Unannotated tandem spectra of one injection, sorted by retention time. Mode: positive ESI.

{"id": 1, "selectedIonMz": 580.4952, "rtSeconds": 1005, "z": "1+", "mzs": [95.0850, 109.1007, 120.9950, 123.1167, 139.0056, 157.0161, 267.2671, 281.2460, 562.4983, 562.5699], "intensities": [44, 31, 188, 32, 1000, 606, 143, 43, 73, 128]}

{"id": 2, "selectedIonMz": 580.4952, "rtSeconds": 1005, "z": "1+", "mzs": [353.2076, 367.2715, 561.8199, 562.8362, 563.5338], "intensities": [118, 37, 75, 348, 1000]}

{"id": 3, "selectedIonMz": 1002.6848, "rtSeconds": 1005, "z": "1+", "mzs": [278.0677, 856.7733, 934.6750, 944.6927, 966.7908, 967.8582, 970.8588, 983.9879, 984.8076, 985.8287], "intensities": [164, 179, 91, 145, 171, 101, 77, 216, 1000, 257]}

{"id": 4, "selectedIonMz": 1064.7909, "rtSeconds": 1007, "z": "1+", "mzs": [558.3884, 591.4462, 609.4351, 623.4509, 627.4286, 641.4367, 645.5285, 915.8152, 933.7463, 1046.7997], "intensities": [31, 35, 381, 109, 1000, 327, 30, 29, 55, 365]}

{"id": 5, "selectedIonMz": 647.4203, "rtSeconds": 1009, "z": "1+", "mzs": [479.2333, 535.2959, 591.3586, 592.3635, 647.4214], "intensities": [67, 557, 1000, 22, 816]}

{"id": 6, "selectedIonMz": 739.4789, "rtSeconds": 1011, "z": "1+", "mzs": [380.2779, 381.3106, 583.6089, 584.5579, 647.4413, 680.7606, 681.6908, 703.6873, 720.6765, 721.6083], "intensities": [75, 84, 120, 86, 123, 108, 617, 181, 632, 1000]}

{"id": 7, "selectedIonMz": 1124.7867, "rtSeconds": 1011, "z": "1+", "mzs": [592.4675, 625.4192, 629.4650, 643.3884, 657.3981, 661.3873, 675.4604, 1066.2415, 1066.8861, 1106.8616], "intensities": [67, 59, 53, 540, 85, 1000, 249, 172, 524, 343]}

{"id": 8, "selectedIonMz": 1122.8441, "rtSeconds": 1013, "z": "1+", "mzs": [627.4791, 641.5475, 1064.8167, 1104.8777], "intensities": [160, 85, 1000, 58]}

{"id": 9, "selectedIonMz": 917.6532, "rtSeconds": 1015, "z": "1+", "mzs": [623.3495, 638.5292, 639.2809, 859.6350, 881.5961, 882.6153, 885.6888, 899.6010, 900.5924, 917.6627], "intensities": [32, 28, 531, 75, 84, 33, 39, 1000, 108, 349]}

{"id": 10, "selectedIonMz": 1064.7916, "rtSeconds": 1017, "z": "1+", "mzs": [591.4140, 609.4639, 623.4407, 627.3895, 641.4323, 659.4328, 915.7283, 933.8374, 1046.8553, 1047.8414], "intensities": [52, 345, 375, 1000, 874, 55, 51, 80, 640, 54]}

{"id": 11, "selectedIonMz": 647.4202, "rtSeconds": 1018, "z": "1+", "mzs": [479.2330, 535.2956, 591.3583, 647.4210], "intensities": [73, 587, 1000, 835]}

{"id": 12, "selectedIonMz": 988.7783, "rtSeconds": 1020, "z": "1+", "mzs": [970.8948], "intensities": [1000]}

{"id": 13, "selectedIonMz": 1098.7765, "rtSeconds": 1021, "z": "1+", "mzs": [592.2615, 615.3595, 629.4763, 633.3554, 643.5356, 647.5056, 661.3893, 675.5279, 933.8273, 1080.7870], "intensities": [52, 643, 75, 813, 414, 145, 1000, 64, 95, 640]}

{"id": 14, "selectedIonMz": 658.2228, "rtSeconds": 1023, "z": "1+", "mzs": [163.0599, 237.0784, 238.0791, 239.0752, 311.0970, 312.0978, 313.0941], "intensities": [77, 1000, 299, 430, 54, 26, 41]}

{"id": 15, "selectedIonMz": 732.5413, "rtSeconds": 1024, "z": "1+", "mzs": [184.0032, 184.9751, 186.0199, 713.6811, 714.6355], "intensities": [1000, 204, 40, 40, 61]}

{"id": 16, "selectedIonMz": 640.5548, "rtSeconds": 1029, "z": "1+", "mzs": [132.0005, 133.0341, 133.9834, 584.5008, 604.6583, 608.4656, 612.4059, 621.6498, 622.5873, 623.4617], "intensities": [568, 297, 60, 35, 87, 26, 71, 41, 1000, 57]}

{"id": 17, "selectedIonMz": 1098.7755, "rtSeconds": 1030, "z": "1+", "mzs": [592.5015, 615.3526, 625.4170, 643.4222, 661.4272, 933.9064, 1080.8765], "intensities": [58, 23, 44, 462, 1000, 25, 212]}

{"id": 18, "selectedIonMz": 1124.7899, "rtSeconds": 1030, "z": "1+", "mzs": [330.1834, 533.4210, 549.2844, 600.5181, 618.5222, 643.3772, 825.6002, 857.2031, 885.0290, 1124.8053], "intensities": [100, 108, 83, 96, 164, 180, 70, 71, 78, 1000]}

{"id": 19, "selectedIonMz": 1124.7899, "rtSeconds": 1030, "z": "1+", "mzs": [592.4393, 625.4661, 643.4124, 657.5541, 661.4235, 675.4843, 959.7261, 1106.8218], "intensities": [47, 55, 441, 21, 1000, 74, 39, 216]}

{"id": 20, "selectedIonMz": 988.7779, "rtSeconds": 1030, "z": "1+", "mzs": [143.0698, 988.7760], "intensities": [21, 1000]}

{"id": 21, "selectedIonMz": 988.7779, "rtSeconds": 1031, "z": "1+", "mzs": [970.8958], "intensities": [1000]}

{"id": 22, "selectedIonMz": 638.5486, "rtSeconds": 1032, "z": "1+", "mzs": [132.0232, 146.0961, 582.3239, 620.5186, 621.4378], "intensities": [1000, 24, 27, 156, 35]}

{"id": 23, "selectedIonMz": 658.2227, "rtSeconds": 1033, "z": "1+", "mzs": [163.0600, 237.0784, 238.0791, 239.0753, 311.0978, 312.0974, 313.0945], "intensities": [75, 1000, 297, 397, 53, 22, 48]}

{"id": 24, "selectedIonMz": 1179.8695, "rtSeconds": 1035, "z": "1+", "mzs": [962.8305, 1034.9307, 1041.6786, 1104.3690, 1117.9270, 1143.8945, 1147.9039, 1149.8048, 1150.9911, 1161.8835], "intensities": [144, 165, 74, 89, 74, 181, 172, 128, 79, 1000]}

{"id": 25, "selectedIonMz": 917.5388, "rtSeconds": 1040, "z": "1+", "mzs": [551.3062, 621.4149, 638.5242, 639.3413, 640.1085, 889.6630, 899.6036, 900.5444], "intensities": [67, 35, 45, 1000, 23, 167, 937, 32]}

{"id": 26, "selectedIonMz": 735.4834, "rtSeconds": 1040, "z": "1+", "mzs": [615.5511, 622.5319, 633.6270, 635.5748, 677.6076, 693.6730, 699.5942, 716.7120, 717.6573, 718.6151], "intensities": [65, 202, 474, 96, 95, 167, 100, 375, 1000, 68]}

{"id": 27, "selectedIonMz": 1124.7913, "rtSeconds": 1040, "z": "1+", "mzs": [578.4394, 592.3289, 625.4702, 629.4346, 643.4341, 647.4083, 661.4180, 959.8183, 1066.7897, 1106.8348], "intensities": [63, 61, 55, 407, 484, 920, 1000, 68, 73, 492]}

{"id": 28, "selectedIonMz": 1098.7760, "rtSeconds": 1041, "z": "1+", "mzs": [578.4828, 611.4234, 629.4614, 633.4376, 643.5184, 647.3855, 647.9914, 661.4705, 933.8656, 1080.8505], "intensities": [75, 61, 520, 75, 182, 1000, 47, 281, 48, 424]}

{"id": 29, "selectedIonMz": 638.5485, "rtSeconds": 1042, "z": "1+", "mzs": [132.0410, 552.3014, 579.1328, 595.4366, 602.5909, 605.6024, 606.5283, 619.6565, 620.5477, 621.2864], "intensities": [717, 81, 224, 65, 90, 100, 943, 99, 1000, 303]}

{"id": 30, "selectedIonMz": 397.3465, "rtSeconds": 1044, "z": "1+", "mzs": [97.0975, 109.0835, 121.0021, 271.1514, 299.1730, 313.1917, 323.3498, 341.2808, 379.3380, 397.3465], "intensities": [289, 291, 164, 191, 258, 585, 155, 456, 1000, 309]}

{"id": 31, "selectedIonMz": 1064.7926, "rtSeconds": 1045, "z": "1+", "mzs": [558.4698, 591.5242, 609.4342, 627.4447, 628.2721, 645.5013, 915.6714, 933.8572, 1046.8086, 1047.7119], "intensities": [38, 48, 452, 1000, 22, 26, 27, 44, 321, 22]}

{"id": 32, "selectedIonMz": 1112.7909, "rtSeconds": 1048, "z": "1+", "mzs": [625.4100, 629.3354, 643.3719, 647.3558, 661.4267, 675.4208, 947.8200, 1094.7428], "intensities": [35, 53, 235, 97, 1000, 52, 25, 203]}

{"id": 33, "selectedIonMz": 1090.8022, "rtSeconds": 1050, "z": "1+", "mzs": [558.3149, 591.4987, 609.4099, 627.4182, 645.4886, 941.9061, 959.8906, 1054.8402, 1072.8568], "intensities": [39, 62, 400, 1000, 43, 22, 54, 271, 634]}

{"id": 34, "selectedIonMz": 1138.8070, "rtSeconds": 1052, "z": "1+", "mzs": [625.3686, 643.3976, 661.4165, 675.4031, 973.8535, 1080.7227, 1102.8744, 1106.9399, 1120.9431], "intensities": [63, 225, 1000, 51, 35, 41, 31, 24, 266]}

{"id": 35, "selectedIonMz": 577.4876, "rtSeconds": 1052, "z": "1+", "mzs": [211.2553, 251.1514, 265.2012, 327.3315, 367.1374, 541.5267, 558.5023, 559.4906, 560.4998, 577.4920], "intensities": [118, 62, 154, 133, 884, 83, 271, 662, 80, 1000]}

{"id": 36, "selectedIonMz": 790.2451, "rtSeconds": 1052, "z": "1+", "mzs": [111.1172, 132.1012, 166.8364, 168.9622, 175.8628, 184.0729, 272.2718, 273.0305, 357.3499, 754.5860], "intensities": [50, 346, 53, 50, 54, 1000, 60, 58, 54, 54]}

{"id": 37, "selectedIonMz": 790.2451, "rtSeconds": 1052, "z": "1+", "mzs": [281.0580, 371.0945, 429.0973, 445.0562, 503.0857, 741.1769, 754.6553, 755.4400, 771.7495, 772.6705], "intensities": [145, 100, 253, 130, 420, 408, 136, 151, 413, 1000]}

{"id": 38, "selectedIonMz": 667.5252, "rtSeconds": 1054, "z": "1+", "mzs": [269.2505, 285.2659, 303.2589, 379.3716, 410.3994, 495.4993, 513.5830, 593.5179, 648.6741, 649.6378], "intensities": [633, 237, 194, 321, 360, 386, 800, 560, 185, 1000]}

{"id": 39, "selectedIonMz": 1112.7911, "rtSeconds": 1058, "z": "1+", "mzs": [625.4182, 643.4348, 647.4961, 657.5181, 661.4440, 662.2443, 675.5317, 929.6774, 947.7768, 1094.9053], "intensities": [75, 455, 29, 34, 1000, 26, 61, 32, 37, 269]}

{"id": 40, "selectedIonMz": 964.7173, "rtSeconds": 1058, "mzs": [547.5495, 548.5876, 549.5142, 565.6151, 566.6209, 567.5530, 756.6871, 757.7120, 946.7778, 947.7175], "intensities": [76, 74, 78, 462, 948, 1000, 126, 125, 457, 167]}

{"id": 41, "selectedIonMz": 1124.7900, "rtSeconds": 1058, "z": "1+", "mzs": [592.3297, 625.3773, 643.3618, 647.4841, 661.4103, 679.4160, 959.7625, 1066.9037, 1106.8098], "intensities": [38, 56, 455, 39, 1000, 21, 43, 21, 211]}

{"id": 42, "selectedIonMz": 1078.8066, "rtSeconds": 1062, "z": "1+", "mzs": [591.4706, 609.3076, 627.4162, 628.1536, 641.4146, 929.9589, 1042.5774, 1046.7981, 1060.8032, 1061.8190], "intensities": [36, 238, 1000, 33, 42, 35, 51, 62, 433, 89]}

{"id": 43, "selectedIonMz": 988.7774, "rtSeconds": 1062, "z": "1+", "mzs": [111.0437, 143.0701, 988.7772], "intensities": [6, 22, 1000]}

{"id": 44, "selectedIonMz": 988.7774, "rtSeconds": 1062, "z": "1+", "mzs": [970.8749, 971.8654], "intensities": [1000, 278]}

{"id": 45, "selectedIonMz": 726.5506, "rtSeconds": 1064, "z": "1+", "mzs": [471.4421, 546.5305, 584.6409, 585.5819, 668.6619, 683.3394, 690.6697, 707.8502, 708.6968, 709.7404], "intensities": [44, 85, 41, 335, 51, 80, 148, 269, 1000, 75]}

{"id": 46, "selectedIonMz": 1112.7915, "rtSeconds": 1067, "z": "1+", "mzs": [592.4207, 625.4396, 629.4056, 643.3856, 647.3935, 657.5176, 661.4008, 675.4573, 947.7856, 1094.8173], "intensities": [44, 47, 53, 438, 135, 90, 1000, 189, 36, 271]}

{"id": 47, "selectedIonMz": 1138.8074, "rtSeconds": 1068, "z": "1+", "mzs": [237.0814, 432.4151, 450.4308, 547.4405, 595.5368, 614.5137, 625.3671, 632.5371, 643.3767, 816.5708], "intensities": [325, 355, 369, 526, 287, 398, 372, 1000, 539, 267]}

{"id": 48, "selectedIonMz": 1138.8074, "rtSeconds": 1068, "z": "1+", "mzs": [592.3655, 625.4629, 643.4208, 657.4140, 661.4041, 675.4183, 679.4366, 955.8239, 1080.9116, 1120.8945], "intensities": [55, 55, 470, 96, 1000, 183, 20, 21, 34, 243]}

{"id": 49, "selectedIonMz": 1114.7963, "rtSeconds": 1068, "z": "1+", "mzs": [643.4301, 644.4493, 645.4536, 648.4465, 661.4481, 662.4135, 663.4004, 676.3853, 1046.7544, 1096.8264], "intensities": [183, 486, 305, 162, 473, 1000, 658, 148, 110, 727]}

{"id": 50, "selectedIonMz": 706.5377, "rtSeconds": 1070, "mzs": [184.0292, 429.3461, 482.5053, 565.5551, 670.6845, 687.6552, 688.6787, 689.5367], "intensities": [1000, 24, 20, 114, 34, 92, 288, 704]}

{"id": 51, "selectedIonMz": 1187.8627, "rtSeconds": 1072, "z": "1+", "mzs": [760.4664, 894.0425, 901.6693, 909.5371, 1029.6641, 1043.6995, 1111.3860, 1119.8903, 1130.0474, 1169.8673], "intensities": [109, 102, 105, 130, 97, 116, 154, 149, 126, 1000]}

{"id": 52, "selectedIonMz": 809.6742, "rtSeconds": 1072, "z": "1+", "mzs": [184.0729, 185.0762, 186.0769, 196.8620, 227.2019, 255.2295, 407.3781, 415.9560, 505.8744, 791.6362], "intensities": [1000, 295, 228, 45, 60, 110, 45, 44, 45, 59]}

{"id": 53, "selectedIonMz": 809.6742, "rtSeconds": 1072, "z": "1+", "mzs": [696.6315, 707.7925, 728.7205, 749.6259, 751.5826, 760.8319, 773.7095, 777.7178, 791.6699, 792.7490], "intensities": [1000, 53, 247, 52, 94, 59, 117, 48, 986, 104]}

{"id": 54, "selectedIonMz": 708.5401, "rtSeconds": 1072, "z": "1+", "mzs": [184.0728, 185.0764, 186.0770, 252.2315, 276.2677, 348.2883, 482.4702, 498.4653, 510.4649, 528.4757], "intensities": [1000, 261, 94, 249, 687, 95, 123, 98, 209, 91]}

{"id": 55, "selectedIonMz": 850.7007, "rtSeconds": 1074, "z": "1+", "mzs": [422.3392, 696.6357, 705.2646, 728.7401, 792.7745, 806.6293, 814.8026, 822.7086, 832.6924, 833.7589], "intensities": [32, 86, 33, 38, 54, 38, 99, 53, 1000, 159]}

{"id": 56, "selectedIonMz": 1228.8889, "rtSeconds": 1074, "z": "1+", "mzs": [479.3761, 729.8275, 761.7324, 852.8322, 935.7147, 938.8495, 1171.8899, 1197.9486, 1211.8132, 1212.7036], "intensities": [192, 219, 158, 139, 126, 137, 141, 172, 1000, 128]}

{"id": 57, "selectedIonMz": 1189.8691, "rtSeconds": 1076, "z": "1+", "mzs": [527.5291, 531.2942, 830.6385, 911.6171, 933.6264, 996.2676, 1153.8274, 1171.8584, 1172.7690, 1180.2457], "intensities": [85, 85, 77, 87, 78, 96, 122, 1000, 122, 136]}

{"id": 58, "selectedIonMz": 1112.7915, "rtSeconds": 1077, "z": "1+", "mzs": [592.4486, 625.4451, 629.3441, 643.4082, 647.3884, 661.3809, 675.4479, 947.5678, 1076.9351, 1094.7936], "intensities": [52, 48, 80, 514, 266, 1000, 45, 48, 30, 393]}

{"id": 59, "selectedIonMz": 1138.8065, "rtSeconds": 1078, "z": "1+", "mzs": [592.3883, 625.3379, 643.3735, 661.3761, 675.4664, 679.4409, 973.8091, 1080.7841, 1120.8428, 1138.8088], "intensities": [43, 63, 454, 1000, 47, 25, 35, 75, 293, 228]}

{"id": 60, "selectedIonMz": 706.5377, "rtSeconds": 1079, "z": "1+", "mzs": [184.0106, 429.3407, 687.8074, 688.8040, 689.5743], "intensities": [1000, 28, 40, 173, 465]}

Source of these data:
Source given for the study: soil microbial community
Instrument: LTQ Orbitrap Velos Pro
Preparation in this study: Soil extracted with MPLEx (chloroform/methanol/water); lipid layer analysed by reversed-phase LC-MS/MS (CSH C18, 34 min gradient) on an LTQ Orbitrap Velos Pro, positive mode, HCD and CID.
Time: 30 min after wet-up
Treatment: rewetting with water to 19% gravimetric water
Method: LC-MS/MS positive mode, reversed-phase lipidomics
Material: arid grassland soil
Title: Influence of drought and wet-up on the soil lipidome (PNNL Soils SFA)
